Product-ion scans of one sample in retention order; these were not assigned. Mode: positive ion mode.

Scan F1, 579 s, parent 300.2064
133.0851 -- 38; 213.0802 -- 8; 240.8741 -- 6; 283.1765 -- 100; 286.0977 -- 17; 294.0965 -- 31; 298.2460 -- 5

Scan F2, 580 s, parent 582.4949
80.9477 -- 10; 97.0623 -- 14; 164.9218 -- 27; 168.8015 -- 8; 172.0887 -- 6; 176.9241 -- 9; 182.1938 -- 2; 191.9090 -- 16; 210.9226 -- 11; 260.2382 -- 16; 282.2986 -- 7; 303.1542 -- 13; 335.2759 -- 2; 365.2788 -- 11; 414.1667 -- 7; 445.1421 -- 7; 454.1590 -- 11; 480.5002 -- 3; 525.3983 -- 4; 528.2978 -- 11; 529.2048 -- 13; 542.9889 -- 8; 563.2355 -- 7; 580.4987 -- 8; 582.4936 -- 100

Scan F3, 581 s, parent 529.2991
142.9395 -- 100; 160.9534 -- 12; 187.1461 -- 15; 190.9005 -- 15; 190.9247 -- 16; 226.9494 -- 22; 270.9764 -- 7; 293.1132 -- 9; 294.9548 -- 2; 302.7896 -- 18; 359.0950 -- 4; 361.1411 -- 12; 362.9308 -- 9; 432.8997 -- 7; 470.2102 -- 11; 481.3918 -- 7; 511.2816 -- 58; 511.5030 -- 6; 512.2930 -- 21; 527.2500 -- 16; 527.3351 -- 4

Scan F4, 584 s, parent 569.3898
124.0908 -- 16; 164.9199 -- 100; 165.9213 -- 7; 200.8963 -- 35; 201.0230 -- 6; 203.1389 -- 6; 262.8673 -- 10; 268.9631 -- 17; 283.2623 -- 10; 308.8803 -- 7; 345.1280 -- 11; 347.1676 -- 11; 358.7963 -- 13; 384.2213 -- 12; 420.7881 -- 9; 457.2076 -- 9; 481.6754 -- 4; 486.3968 -- 9; 487.3034 -- 10; 502.9729 -- 11; 503.1180 -- 7; 512.2860 -- 7; 547.2887 -- 3; 563.0845 -- 6; 567.0693 -- 7

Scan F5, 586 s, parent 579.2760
142.9377 -- 17; 160.9488 -- 11; 164.9208 -- 100; 165.9224 -- 15; 166.9242 -- 10; 167.9608 -- 3; 182.9304 -- 7; 201.9243 -- 11; 210.9256 -- 9; 210.9518 -- 10; 212.9486 -- 12; 219.0818 -- 12; 226.9505 -- 11; 242.9391 -- 6; 295.1501 -- 5; 331.1756 -- 8; 337.1205 -- 9; 341.8569 -- 7; 343.7714 -- 6; 348.2054 -- 2; 394.9613 -- 7; 435.2322 -- 5; 464.9201 -- 8; 506.3356 -- 5; 508.8760 -- 8; 511.2995 -- 12; 560.9609 -- 6; 576.3973 -- 9

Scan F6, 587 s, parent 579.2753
134.0165 -- 13; 164.9221 -- 100; 165.0114 -- 2; 170.0269 -- 19; 178.9900 -- 19; 210.9230 -- 31; 212.9233 -- 18; 246.9798 -- 13; 247.1015 -- 12; 247.1606 -- 4; 286.9190 -- 7; 310.9311 -- 10; 347.1963 -- 9; 411.1353 -- 9; 418.8967 -- 15; 531.3085 -- 18; 556.7464 -- 14; 576.4196 -- 11; 577.3287 -- 14; 577.5029 -- 5

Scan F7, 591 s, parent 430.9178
134.0185 -- 15; 148.9725 -- 13; 158.9665 -- 21; 226.9509 -- 100; 261.9737 -- 12; 296.9919 -- 11; 300.8772 -- 13; 331.2703 -- 4; 397.6728 -- 3; 405.9668 -- 11; 429.2436 -- 8; 429.3103 -- 10

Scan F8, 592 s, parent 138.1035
137.1078 -- 100; 138.1014 -- 80

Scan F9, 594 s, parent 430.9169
158.9630 -- 37; 225.1071 -- 6; 226.9501 -- 100; 226.9872 -- 11; 227.9337 -- 9; 227.9590 -- 11; 261.0299 -- 4; 293.1317 -- 12; 294.9336 -- 3; 314.9680 -- 12; 413.2926 -- 14; 429.3786 -- 10

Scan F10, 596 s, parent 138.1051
96.0808 -- 3; 97.0741 -- 2; 112.0737 -- 7; 123.0726 -- 4; 138.1027 -- 100

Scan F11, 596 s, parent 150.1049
80.9589 -- 16; 82.9476 -- 14; 92.0503 -- 17; 109.0752 -- 13; 110.0714 -- 15; 110.0978 -- 8; 133.0716 -- 10; 134.0716 -- 3; 150.1038 -- 100

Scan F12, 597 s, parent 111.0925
109.0726 -- 5; 111.0919 -- 100

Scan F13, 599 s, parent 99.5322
74.9400 -- 8; 79.0178 -- 36; 80.0162 -- 7; 81.8673 -- 7; 87.0033 -- 20; 88.0238 -- 100; 89.0077 -- 14; 90.0061 -- 4; 91.0238 -- 8; 96.0088 -- 17; 97.0100 -- 8; 97.0279 -- 39; 98.0089 -- 23

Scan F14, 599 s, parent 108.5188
87.0019 -- 21; 88.0055 -- 49; 88.0234 -- 60; 89.9375 -- 26; 89.9617 -- 57; 90.9499 -- 43; 95.0106 -- 46; 95.0316 -- 52; 96.0109 -- 100; 98.0064 -- 88; 99.0069 -- 48

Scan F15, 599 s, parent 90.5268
79.0175 -- 39; 79.3589 -- 3; 87.7364 -- 7; 88.0224 -- 100; 90.5249 -- 11

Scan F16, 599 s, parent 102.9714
79.0179 -- 6; 84.9597 -- 100; 88.0227 -- 19; 97.0285 -- 19; 100.0330 -- 6; 102.9710 -- 42

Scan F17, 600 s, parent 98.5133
78.0005 -- 25; 79.0174 -- 34; 86.0045 -- 8; 87.0027 -- 39; 88.0227 -- 100; 90.0071 -- 7; 96.0100 -- 34; 96.9989 -- 10

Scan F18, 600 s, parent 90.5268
79.0174 -- 44; 81.0984 -- 12; 88.0236 -- 100; 90.5278 -- 16

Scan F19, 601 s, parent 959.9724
450.3522 -- 4; 482.7435 -- 4; 490.2262 -- 5; 639.5531 -- 3; 826.9663 -- 4; 870.5330 -- 7; 875.3347 -- 6; 877.1870 -- 2; 884.9226 -- 5; 889.2625 -- 5; 894.6052 -- 3; 902.5632 -- 4; 912.2371 -- 7; 913.5739 -- 2; 922.0204 -- 4; 922.1083 -- 4; 934.3149 -- 2; 959.9665 -- 100

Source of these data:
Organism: Homo sapiens
Instrument: maXis
Study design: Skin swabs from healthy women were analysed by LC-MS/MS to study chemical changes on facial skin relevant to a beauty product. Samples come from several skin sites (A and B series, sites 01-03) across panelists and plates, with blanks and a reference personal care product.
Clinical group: healthy
Material: facial skin swab
Method: C18 reverse phase, ESI positive, maXis
Extract: ethanol-water 1:1
Title: Shiseido skin samples
